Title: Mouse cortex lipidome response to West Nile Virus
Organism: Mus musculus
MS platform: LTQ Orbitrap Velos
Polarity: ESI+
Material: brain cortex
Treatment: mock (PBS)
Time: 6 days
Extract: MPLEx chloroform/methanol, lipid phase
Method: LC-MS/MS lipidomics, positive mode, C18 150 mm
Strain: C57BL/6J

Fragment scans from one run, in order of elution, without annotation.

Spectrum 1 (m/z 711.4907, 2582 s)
262.300|280
528.497|380
529.680|205
530.620|1000
531.823|199
532.533|245
547.654|241
549.601|222
587.661|247
692.904|239

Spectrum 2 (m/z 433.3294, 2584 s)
98.984|1000
149.023|316
170.096|37
208.069|108
208.952|197
210.949|251
292.299|25
320.919|46
350.241|211
416.288|238

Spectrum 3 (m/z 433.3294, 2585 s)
127.059|89
141.079|122
148.960|142
275.093|243
289.202|216
318.918|140
320.887|1000
322.864|895
350.307|227
416.309|305

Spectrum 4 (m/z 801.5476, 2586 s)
184.101|473
389.236|349
660.612|809
677.529|330
678.453|431
728.543|340
742.519|564
771.280|362
783.520|1000
784.596|709

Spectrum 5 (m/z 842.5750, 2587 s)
184.058|152
485.223|53
524.497|85
622.394|1000
623.480|70
657.675|157
662.408|365
783.513|138
806.625|185
824.547|646

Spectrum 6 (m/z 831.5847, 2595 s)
110.021|43
120.966|254
207.997|1000
209.001|83
219.173|127
220.177|88
283.018|37
624.505|151
646.486|331
672.502|111

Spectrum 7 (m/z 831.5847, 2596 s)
207.921|113
219.099|42
623.599|30
624.542|256
645.481|89
646.504|1000
733.505|154
743.558|55
744.468|461
813.620|364

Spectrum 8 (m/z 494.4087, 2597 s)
228.286|574
439.379|1000
458.401|55
476.659|184
477.393|465

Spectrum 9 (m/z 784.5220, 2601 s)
184.073|1000
203.142|142
219.173|684
220.177|197
260.160|92
346.173|85
349.352|65
437.332|86
461.109|67
686.423|204

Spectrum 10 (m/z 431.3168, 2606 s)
206.047|144
207.162|50
226.232|34
228.223|32
329.259|37
342.953|105
348.270|596
397.268|81
414.323|1000

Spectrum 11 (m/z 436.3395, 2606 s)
98.984|1000
109.101|43
149.023|106
154.122|564
155.125|242
171.149|504
172.152|192
210.949|159
212.947|83
251.044|65

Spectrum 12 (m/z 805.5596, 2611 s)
241.053|79
370.134|502
588.324|1000
589.318|24

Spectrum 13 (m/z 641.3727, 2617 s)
195.070|1000
341.303|145
365.273|180
510.836|104
567.373|168
578.453|721
583.548|152
585.331|159
623.608|347
624.325|307

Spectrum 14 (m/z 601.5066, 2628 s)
203.140|35
204.159|37
269.099|66
270.112|66
271.187|57
313.182|523
314.201|1000
315.230|689
344.277|82
345.336|53

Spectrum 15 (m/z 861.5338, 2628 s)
184.073|63
270.228|63
313.271|107
314.275|114
343.186|48
343.257|81
397.201|127
692.547|47
702.690|47
763.454|1000

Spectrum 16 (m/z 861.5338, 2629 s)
269.197|44
314.087|43
343.209|72
599.542|86
600.546|292
601.584|724
676.584|61
721.409|116
763.492|1000
843.661|61

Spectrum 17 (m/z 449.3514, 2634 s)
85.058|235
141.083|1000
142.093|527
143.078|227
289.133|657
290.120|941
291.125|958
308.184|405
309.215|764
431.362|434

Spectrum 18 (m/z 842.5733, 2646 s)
313.281|327
506.518|142
604.204|140
622.484|347
625.113|614
642.472|137
657.468|448
701.741|152
787.407|183
824.689|1000

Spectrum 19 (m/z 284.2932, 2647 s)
69.030|34
116.126|68
142.161|191
184.198|104
186.941|122
248.298|136
267.060|78
284.289|1000

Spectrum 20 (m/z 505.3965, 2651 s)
174.972|107
224.056|88
281.097|92
339.323|68
441.789|77
460.525|102
473.546|95
487.484|1000
488.288|385
496.714|181

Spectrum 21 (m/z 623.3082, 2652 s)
157.007|107
159.107|107
171.027|117
173.021|88
199.008|131
201.074|113
213.068|100
239.220|146
313.191|1000
367.240|137

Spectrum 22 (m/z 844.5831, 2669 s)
508.247|37
649.623|163
672.693|35
732.457|94
757.615|49
785.565|65
787.346|133
788.451|1000
789.481|92
801.841|90

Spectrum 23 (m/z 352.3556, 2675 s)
166.186|77
213.107|107
223.976|183
299.308|1000

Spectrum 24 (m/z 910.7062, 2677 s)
283.051|119
285.043|129
627.152|102
628.501|127
648.564|458
649.608|346
650.603|1000
725.639|369
823.450|95
892.724|131

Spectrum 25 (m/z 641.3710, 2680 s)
223.191|519
283.109|309
301.163|770
341.418|1000
554.213|575
575.557|670
580.002|347
605.637|410
622.652|394
623.835|458

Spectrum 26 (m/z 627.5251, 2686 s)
203.143|28
204.201|24
269.193|53
270.244|71
271.246|43
339.270|493
340.264|1000
341.267|759
374.215|26
395.358|22

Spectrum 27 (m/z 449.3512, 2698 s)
85.055|148
141.063|640
142.138|561
143.040|152
289.096|456
290.106|892
291.115|1000
307.269|44
308.199|231
309.183|215

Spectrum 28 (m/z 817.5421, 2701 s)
219.036|486
470.183|149
526.126|201
576.298|115
600.715|95
632.279|200
645.544|102
688.309|370
744.432|1000
797.255|106

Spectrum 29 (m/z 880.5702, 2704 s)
183.959|1000
184.984|429
186.041|148
552.230|47
695.545|218
697.409|39
782.466|39
793.515|112
824.452|42
862.717|44

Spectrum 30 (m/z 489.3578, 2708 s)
170.037|23
205.993|40
208.048|62
350.308|347
388.364|71
406.287|209
407.382|33
471.348|582
472.347|1000
473.334|112

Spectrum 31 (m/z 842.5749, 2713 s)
385.262|122
510.320|36
637.334|284
680.581|122
717.444|184
718.708|1000
730.622|180
785.551|147
824.720|58

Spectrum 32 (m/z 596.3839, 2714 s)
327.077|76
383.139|417
439.202|1000
495.264|126

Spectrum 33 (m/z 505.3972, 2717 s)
142.073|142
279.293|187
332.335|121
413.248|133
459.452|265
460.341|1000
487.421|777
488.333|778
490.470|136
496.409|173

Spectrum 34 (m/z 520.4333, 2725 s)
264.200|222
414.132|924
423.399|312
463.485|147
465.301|653
485.561|699
502.353|1000

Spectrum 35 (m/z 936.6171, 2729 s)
608.754|162
651.464|158
689.173|195
751.659|191
849.606|488
860.835|203
873.510|175
878.740|597
918.741|1000
919.576|205

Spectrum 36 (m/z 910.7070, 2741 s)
283.017|98
283.863|70
648.539|215
649.590|151
650.621|308
725.620|1000
727.449|286
823.672|118
851.373|585
892.574|92

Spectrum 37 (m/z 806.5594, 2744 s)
183.977|1000
184.979|276
186.026|102
341.341|57
370.194|135
588.408|237
621.509|150
665.536|678
788.594|122
798.045|123

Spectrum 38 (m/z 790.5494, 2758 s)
399.218|91
463.374|73
509.436|131
649.607|1000
692.832|91
729.585|60
747.511|119
772.642|432
773.472|65
781.417|77

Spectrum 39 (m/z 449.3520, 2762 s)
99.115|119
100.135|85
141.050|684
142.140|507
289.165|400
290.105|1000
291.073|943
309.165|208
391.313|75
431.415|530

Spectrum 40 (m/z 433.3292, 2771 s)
98.984|1000
208.952|220
210.949|291
212.946|36
320.918|42
322.915|34

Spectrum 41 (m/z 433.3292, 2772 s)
209.047|92
210.996|77
319.022|137
320.893|1000
321.903|63
322.931|876
343.902|54
345.071|35
397.452|76
415.285|105

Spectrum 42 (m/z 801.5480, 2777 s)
451.328|409
645.991|488
658.869|404
741.395|667
742.553|608
743.529|432
757.640|733
765.784|359
783.664|706
784.627|1000

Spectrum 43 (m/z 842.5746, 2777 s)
121.052|78
184.073|789
198.973|1000
509.204|200
510.202|196
514.237|157
625.523|110
631.912|87
667.916|87

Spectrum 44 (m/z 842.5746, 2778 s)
198.905|116
510.200|38
559.493|60
625.551|336
657.521|66
757.544|100
782.981|76
783.658|196
824.683|65
842.575|1000

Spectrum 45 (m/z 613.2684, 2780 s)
145.017|85
203.159|54
213.159|125
227.091|47
282.703|31
327.296|1000
343.299|48
480.900|352
507.516|103
595.424|193

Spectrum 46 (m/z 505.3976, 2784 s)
235.139|100
349.254|59
389.174|61
414.286|76
447.401|169
460.401|1000
469.465|87
473.363|182
487.479|501
488.422|295

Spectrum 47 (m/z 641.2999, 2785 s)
283.252|987
335.332|194
341.210|607
439.440|414
583.692|280
585.526|523
613.891|214
622.600|320
623.589|1000
624.396|232

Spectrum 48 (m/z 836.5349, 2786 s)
649.617|51
650.675|118
651.638|1000
691.569|20
738.502|122
749.478|255
777.427|23
793.559|21
818.578|43

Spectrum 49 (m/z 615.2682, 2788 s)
239.246|223
240.137|63
241.120|118
340.098|37
341.118|32
342.045|104
570.479|32
597.356|148
598.200|1000

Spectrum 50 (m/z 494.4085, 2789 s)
383.383|104
404.426|117
408.875|46
439.312|1000
494.404|258

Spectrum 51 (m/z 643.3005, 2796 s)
437.284|654
453.289|409
470.139|254
527.518|295
583.427|332
607.349|569
624.596|350
625.554|1000
626.566|533
628.133|460

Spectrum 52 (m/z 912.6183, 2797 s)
577.567|247
727.695|743
825.588|255
826.426|160
827.644|1000
852.422|269
853.555|921
854.651|355
894.297|336
895.466|245

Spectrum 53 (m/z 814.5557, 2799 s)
210.034|62
464.321|74
465.373|85
560.557|63
674.620|86
716.713|76
753.642|133
771.495|79
782.547|81
796.693|1000

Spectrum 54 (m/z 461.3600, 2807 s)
85.115|221
99.124|268
141.016|739
149.052|114
155.195|344
289.076|1000
303.132|734
307.117|541
321.153|436
429.436|74

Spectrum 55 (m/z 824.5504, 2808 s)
184.059|216
470.366|211
606.408|348
636.282|302
668.631|309
683.604|270
726.467|216
765.630|1000
806.119|270
806.734|664

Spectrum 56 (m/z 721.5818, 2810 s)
184.134|278
316.350|96
367.199|111
465.293|84
531.305|112
623.646|169
661.495|293
702.728|131
707.428|73
721.578|1000

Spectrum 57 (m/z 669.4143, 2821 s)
391.322|545
422.308|507
510.342|652
533.029|463
581.277|484
610.361|500
624.065|628
651.921|1000
652.677|642
653.607|854

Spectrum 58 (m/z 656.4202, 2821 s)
443.176|52
499.238|1000
555.301|653
611.364|145

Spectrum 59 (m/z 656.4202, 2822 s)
157.124|34
234.222|32
301.161|31
302.038|52
418.465|84
488.502|41
610.623|70
611.427|1000
612.037|49
639.528|172

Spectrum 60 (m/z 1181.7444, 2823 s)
362.299|199
403.255|734
443.372|205
543.415|1000
700.588|511
709.260|451
747.428|413
868.512|451
1061.346|678
1142.771|436

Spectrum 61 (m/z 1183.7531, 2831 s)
406.266|205
416.196|265
546.298|210
783.571|164
828.831|303
1053.591|181
1085.819|183
1098.510|228
1119.701|219
1165.895|1000

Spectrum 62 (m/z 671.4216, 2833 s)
311.353|479
312.252|194
385.372|119
573.596|523
608.626|130
611.485|269
612.406|1000
613.423|182
653.498|723
654.498|415

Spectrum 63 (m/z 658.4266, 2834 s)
444.180|47
445.181|47
499.237|90
500.242|622
501.245|1000
556.304|206
557.307|613
613.370|113

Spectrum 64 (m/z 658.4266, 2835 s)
292.094|31
371.215|23
428.355|61
447.293|26
454.292|23
477.281|44
571.357|42
612.485|146
613.364|1000
641.409|112

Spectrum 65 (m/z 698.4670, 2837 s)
252.132|354
274.041|431
367.144|364
368.423|307
385.474|473
387.418|799
388.243|371
511.672|320
601.618|661
680.486|1000

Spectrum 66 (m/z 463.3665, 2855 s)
141.082|510
142.008|363
290.149|786
291.153|1000
295.145|407
304.200|630
305.131|587
351.181|586
445.327|946
446.235|688

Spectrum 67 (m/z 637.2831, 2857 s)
99.026|39
147.116|23
311.086|10
369.164|16
371.046|128
393.064|15
449.130|194
525.179|16
581.241|44
637.286|1000

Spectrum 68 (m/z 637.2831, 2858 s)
223.125|23
327.347|159
367.365|37
369.142|38
370.958|224
393.201|34
449.161|177
450.209|92
581.224|1000
582.074|41

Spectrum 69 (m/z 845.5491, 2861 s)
505.279|349
549.444|221
638.661|354
660.514|1000
662.434|392
758.537|649
783.281|197
786.700|474
787.531|200
827.684|409

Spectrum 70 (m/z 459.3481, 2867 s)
170.105|107
206.082|291
254.283|24
256.294|48
376.278|689
377.389|92
441.318|43
442.329|1000
443.328|200

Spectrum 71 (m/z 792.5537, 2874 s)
184.067|1000
370.379|50
509.412|31
511.317|39
609.318|35
651.681|181
694.578|36
749.569|92
758.685|37
774.491|117

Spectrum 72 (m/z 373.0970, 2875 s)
149.045|38
266.998|42
268.995|132
270.975|39
283.047|57
285.009|234
286.009|184
287.006|1000
301.058|52
357.067|740

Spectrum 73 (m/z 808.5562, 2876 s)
106.846|28
120.965|38
167.979|26
184.073|1000
185.076|76
207.998|279
220.806|27
466.275|26
601.514|48
623.501|109

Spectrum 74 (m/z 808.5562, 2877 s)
183.967|865
207.902|138
421.255|142
482.363|552
601.584|293
623.607|1000
667.690|168
710.675|482
721.411|166
790.381|381

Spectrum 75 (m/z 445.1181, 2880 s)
149.045|145
170.096|154
206.073|609
207.080|39
240.268|48
306.315|159
341.016|141
359.027|185
362.260|1000
428.307|813

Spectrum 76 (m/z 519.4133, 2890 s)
90.074|350
110.106|308
191.913|421
252.268|1000
253.273|653
310.006|383
358.826|405
378.933|369
504.841|456

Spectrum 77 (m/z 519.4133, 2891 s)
253.260|116
297.343|123
357.161|135
445.374|104
453.765|126
455.775|96
474.143|341
501.436|1000
502.323|139
511.219|96

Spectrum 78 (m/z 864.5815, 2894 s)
258.055|201
607.544|218
679.638|378
766.586|228
777.604|267
782.886|122
784.583|1000
805.518|258
808.388|142
846.649|198

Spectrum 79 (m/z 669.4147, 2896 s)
171.020|312
213.141|750
250.023|601
341.328|688
469.483|556
483.835|671
490.217|1000
553.473|662
625.729|539
634.468|673

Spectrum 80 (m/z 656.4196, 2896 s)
443.176|45
499.238|1000
555.301|672
611.363|156

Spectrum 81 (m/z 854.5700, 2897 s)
183.925|1000
669.657|202
732.570|91
734.717|166
767.464|997
768.169|159
794.795|347
795.516|850
811.534|129
836.742|258

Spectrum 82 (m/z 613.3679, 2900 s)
444.180|83
445.182|109
499.239|52
500.242|478
501.245|1000
556.305|58
557.308|254
613.369|21

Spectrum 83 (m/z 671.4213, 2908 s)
145.031|46
185.134|43
203.243|57
269.216|52
385.254|1000
573.428|68
612.391|342
613.424|157
653.675|236
654.555|73

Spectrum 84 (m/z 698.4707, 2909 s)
149.044|58
280.203|51
285.243|54
460.696|59
469.277|376
470.280|90
499.237|1000
500.231|118
555.301|725
611.358|157

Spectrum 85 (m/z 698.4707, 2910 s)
470.285|88
578.583|65
600.607|216
611.400|1000
612.420|47
635.568|45
653.577|172
663.736|59
680.665|161
681.602|131

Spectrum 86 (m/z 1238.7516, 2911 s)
411.149|173
587.252|150
588.569|229
611.358|277
612.677|452
862.757|193
954.853|227
1055.878|205
1181.053|239
1220.818|1000

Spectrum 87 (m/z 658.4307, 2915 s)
444.180|40
445.182|42
499.239|91
500.243|612
501.245|1000
555.303|21
556.305|293
557.308|889
612.366|27
613.370|250

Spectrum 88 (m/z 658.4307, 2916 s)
558.488|20
570.359|35
613.278|1000
630.464|21
640.725|37

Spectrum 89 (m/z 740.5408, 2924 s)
552.557|118
561.667|80
597.896|65
598.571|83
599.537|91
600.530|565
678.303|837
696.409|137
706.316|250
724.220|1000

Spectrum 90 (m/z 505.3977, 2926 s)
105.869|220
167.159|203
222.084|386
228.225|190
321.300|231
350.340|1000
372.876|237
426.815|196
499.217|229

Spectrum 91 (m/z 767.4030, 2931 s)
323.195|90
447.214|166
483.303|253
626.492|1000
627.411|155
635.309|343
669.720|605
708.655|186
723.833|705
749.552|752

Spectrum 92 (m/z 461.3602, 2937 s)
149.009|185
155.137|525
193.947|216
263.118|148
289.313|1000
302.220|158
303.241|736
419.189|129
443.533|727
444.269|127

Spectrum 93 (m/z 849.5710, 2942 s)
184.063|1000
578.659|574
651.406|490
654.583|575
664.601|723
751.515|374
790.561|481
803.763|228
807.531|279
831.553|506

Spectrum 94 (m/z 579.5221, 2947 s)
239.205|254
240.244|174
265.274|1000
266.255|568
322.312|350
323.093|133
482.259|141
499.514|148
505.539|133
523.698|97

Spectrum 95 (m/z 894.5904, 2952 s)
293.969|127
497.332|123
651.461|297
757.519|1000
758.432|94
807.930|349
820.904|146
835.818|184
836.547|694
877.019|139

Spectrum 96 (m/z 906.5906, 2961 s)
183.976|1000
550.454|229
565.451|75
596.364|164
629.556|81
721.549|186
835.288|83
848.565|175
888.623|359
889.734|95

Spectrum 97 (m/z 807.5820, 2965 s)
184.085|1000
185.129|80
367.388|169
387.353|51
749.429|203

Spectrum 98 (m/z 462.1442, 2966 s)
95.085|118
149.045|571
150.043|166
197.020|115
225.042|117
325.985|127
341.016|227
342.017|611
359.027|367
360.028|1000

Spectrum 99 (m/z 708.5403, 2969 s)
124.999|23
184.073|1000
185.077|242
186.077|106

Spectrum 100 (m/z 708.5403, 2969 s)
183.982|1000
184.953|303
185.956|125

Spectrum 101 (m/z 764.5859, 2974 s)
184.073|1000
266.284|59
370.274|37
401.269|60
420.285|31
577.516|35
578.524|49
579.524|232
623.497|146
666.459|65

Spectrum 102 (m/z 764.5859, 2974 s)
184.002|478
401.219|280
579.616|644
592.569|414
623.518|579
666.592|937
708.493|338
709.421|283
746.636|1000
747.537|366

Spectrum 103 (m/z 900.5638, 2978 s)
572.259|161
640.514|96
642.717|97
715.548|1000
733.514|71
800.682|71
802.530|215
813.284|156
864.572|143
882.457|132

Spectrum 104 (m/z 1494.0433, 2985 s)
543.192|286
706.540|1000
788.628|579
793.705|234
803.427|208
840.631|295
1242.750|397
1357.838|257
1447.286|207
1475.923|239

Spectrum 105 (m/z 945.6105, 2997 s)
362.148|218
463.316|85
561.319|166
635.611|70
759.467|76
760.519|1000
858.460|338
913.643|103
927.305|211
945.598|120

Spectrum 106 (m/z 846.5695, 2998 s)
184.073|1000
185.076|174
186.076|55
195.003|76
221.068|121
222.072|35
264.268|68
265.274|37
388.692|31
705.402|32

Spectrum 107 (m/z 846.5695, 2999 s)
185.071|730
265.262|964
504.528|379
522.522|1000
651.580|424
748.491|365
786.468|272
787.613|575
828.706|881
829.483|293

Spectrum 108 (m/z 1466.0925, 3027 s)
98.984|33
125.000|106
184.073|1000
185.077|127
186.077|32

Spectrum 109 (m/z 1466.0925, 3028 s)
732.589|914
733.554|1000
734.577|155
746.557|141
747.580|142
915.588|56
916.604|68
1406.068|43

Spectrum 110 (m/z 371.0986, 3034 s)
149.044|39
195.035|75
266.998|168
268.978|54
281.051|66
285.009|1000
299.061|69
339.037|29
355.069|343

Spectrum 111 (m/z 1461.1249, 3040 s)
729.637|727
730.702|82
731.603|47
732.568|830
746.663|94
856.669|41
913.715|51
915.571|1000
916.474|90
1267.379|146

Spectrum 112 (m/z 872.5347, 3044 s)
120.966|182
124.037|72
222.013|1000
443.253|20
651.533|91
673.515|215

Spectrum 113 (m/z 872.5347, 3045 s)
221.960|791
651.578|158
673.573|707
674.213|28
771.500|1000

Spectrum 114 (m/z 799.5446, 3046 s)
120.966|224
184.073|434
195.002|716
196.006|83
197.006|81
222.013|1000
223.016|121
341.303|111
578.524|98
605.544|102

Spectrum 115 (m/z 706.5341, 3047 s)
184.108|438
281.240|127
348.180|461
389.361|140
422.279|462
440.114|1000
510.154|177
646.585|298

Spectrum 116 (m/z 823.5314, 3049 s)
176.992|48
195.002|1000
196.006|150
197.006|113
341.304|34
342.307|40
629.539|71
649.515|23
650.519|31
651.522|176

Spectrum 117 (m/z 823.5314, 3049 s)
194.916|47
629.620|76
649.557|105
650.592|181
651.570|1000

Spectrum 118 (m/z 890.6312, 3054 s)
705.583|91
706.840|105
707.492|1000
735.683|79
750.751|60
789.547|56
831.374|659
854.685|63
872.655|73
890.640|213
